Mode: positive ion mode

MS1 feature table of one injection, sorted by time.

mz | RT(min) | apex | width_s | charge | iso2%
631.403 | 14.91 | 5.9e1 | 16 | - | -
899.546 | 14.91 | 4.7e1 | 4 | - | -
724.493 | 14.91 | 4.4e1 | 8 | 1 | -
245.228 | 14.91 | 4.3e1 | 6 | - | -
507.188 | 14.92 | 1.5e2 | 7 | - | -
337.169 | 14.92 | 8.5e1 | 6 | - | -
640.292 | 14.92 | 8.2e1 | 9 | - | -
585.217 | 14.92 | 6.5e1 | 19 | - | -
451.285 | 14.92 | 4.9e1 | 6 | - | -
607.290 | 14.92 | 4.7e1 | 7 | - | -
845.495 | 14.92 | 4.6e1 | 4 | - | -
748.484 | 14.93 | 8.3e1 | 11 | - | -
281.250 | 14.93 | 7.7e1 | 7 | - | -
758.575 | 14.93 | 5.1e1 | 11 | - | -
709.489 | 14.93 | 3.8e1 | 5 | - | -
425.376 | 14.94 | 4.6e1 | 5 | - | -
800.480 | 14.94 | 4.2e1 | 5 | - | -
391.288 | 14.94 | 4.0e1 | 4 | - | -
613.479 | 14.94 | 3.8e1 | 8 | - | -
1230.543 | 14.94 | 8.6e1 | 8 | - | -
642.274 | 14.94 | 4.1e1 | 7 | - | -
533.356 | 14.94 | 3.7e1 | 3 | - | -
749.493 | 14.95 | 4.8e1 | 7 | - | -
1091.519 | 14.96 | 1.4e2 | 12 | 1 | 23
622.551 | 14.96 | 1.3e2 | 3 | - | -
691.261 | 14.96 | 9.9e1 | 4 | - | -
597.483 | 14.96 | 5.2e1 | 4 | - | -
1091.534 | 14.97 | 1.2e2 | 4 | 1 | 28
700.280 | 14.97 | 8.8e1 | 10 | - | -
143.961 | 14.97 | 7.3e1 | 21 | - | -
661.243 | 14.97 | 7.0e1 | 4 | - | -
731.263 | 14.97 | 5.5e1 | 4 | - | -
1229.545 | 14.98 | 9.4e1 | 8 | - | -
662.277 | 14.98 | 6.4e1 | 3 | - | -
627.800 | 14.98 | 4.8e1 | 4 | - | -
385.350 | 14.98 | 4.6e1 | 9 | - | -
108.907 | 14.99 | 4.3e1 | 20 | - | -
959.859 | 14.99 | 4.2e1 | 7 | 2 | -
1246.543 | 15.00 | 1.9e2 | 9 | 1 | -
726.282 | 15.00 | 1.8e2 | 10 | - | -
660.250 | 15.00 | 1.3e2 | 13 | - | -
720.262 | 15.00 | 8.7e1 | 9 | - | -
1290.534 | 15.00 | 8.1e1 | 9 | 1 | 86
506.196 | 15.00 | 8.0e1 | 8 | - | -
1271.522 | 15.00 | 6.2e1 | 4 | - | -
724.263 | 15.00 | 4.5e1 | 7 | - | -
1249.578 | 15.00 | 3.9e1 | 4 | - | -
736.272 | 15.00 | 3.8e1 | 3 | - | -
1231.559 | 15.00 | 3.8e1 | 7 | - | -
622.541 | 15.00 | 1.5e2 | 9 | - | -
667.269 | 15.00 | 1.2e2 | 8 | - | -
1244.073 | 15.00 | 1.1e2 | 4 | - | -
743.276 | 15.00 | 7.7e1 | 6 | - | -
1349.455 | 15.00 | 7.4e1 | 10 | 1 | -
1239.525 | 15.00 | 6.8e1 | 4 | - | -
1298.470 | 15.00 | 5.7e1 | 6 | 1 | -
753.266 | 15.00 | 5.6e1 | 8 | - | -
749.275 | 15.00 | 5.3e1 | 8 | - | -
1348.448 | 15.00 | 4.8e1 | 8 | - | -
1279.509 | 15.01 | 1.9e2 | 7 | 1 | -
1256.530 | 15.01 | 1.4e2 | 9 | - | -
1273.537 | 15.01 | 1.3e2 | 8 | 1 | 99
742.280 | 15.01 | 8.7e1 | 9 | - | -
1308.538 | 15.01 | 7.2e1 | 7 | - | -
1297.492 | 15.01 | 6.6e1 | 4 | 1 | 72
762.214 | 15.01 | 6.4e1 | 9 | - | -
706.290 | 15.01 | 5.8e1 | 10 | - | -
1323.528 | 15.01 | 4.4e1 | 8 | 1 | -
1279.501 | 15.02 | 1.8e2 | 10 | - | -
710.286 | 15.02 | 1.5e2 | 10 | 1 | -
683.273 | 15.02 | 1.3e2 | 10 | - | -
737.276 | 15.02 | 1.0e2 | 10 | - | -
665.266 | 15.02 | 8.6e1 | 7 | - | -
684.266 | 15.02 | 7.6e1 | 10 | - | -
716.266 | 15.02 | 6.0e1 | 6 | - | -
1315.538 | 15.02 | 4.7e1 | 6 | - | -
959.372 | 15.02 | 4.1e1 | 8 | - | -
721.280 | 15.03 | 1.6e2 | 11 | 1 | -
715.273 | 15.03 | 1.1e2 | 6 | - | -
692.273 | 15.03 | 1.0e2 | 9 | 1 | -
728.290 | 15.03 | 6.9e1 | 5 | - | -
712.300 | 15.03 | 5.6e1 | 6 | - | -
1255.525 | 15.04 | 1.4e2 | 9 | - | -
717.272 | 15.04 | 1.2e2 | 9 | 1 | -
668.263 | 15.04 | 1.1e2 | 10 | - | -
725.248 | 15.04 | 7.1e1 | 7 | - | -
698.267 | 15.04 | 6.0e1 | 11 | - | -
627.487 | 15.04 | 5.9e1 | 4 | - | -
1347.457 | 15.04 | 5.8e1 | 8 | - | -
817.464 | 15.04 | 5.7e1 | 4 | - | -
1277.540 | 15.04 | 5.0e1 | 4 | - | -
1305.521 | 15.04 | 4.7e1 | 9 | - | -
1267.558 | 15.04 | 3.8e1 | 4 | - | -
699.274 | 15.05 | 1.7e2 | 11 | - | -
1307.534 | 15.05 | 8.6e1 | 7 | - | -
682.269 | 15.05 | 8.5e1 | 7 | - | -
626.594 | 15.05 | 8.0e1 | 6 | - | -
729.185 | 15.05 | 7.9e1 | 10 | 1 | -
733.279 | 15.05 | 6.7e1 | 11 | - | -
738.284 | 15.05 | 6.6e1 | 5 | - | -
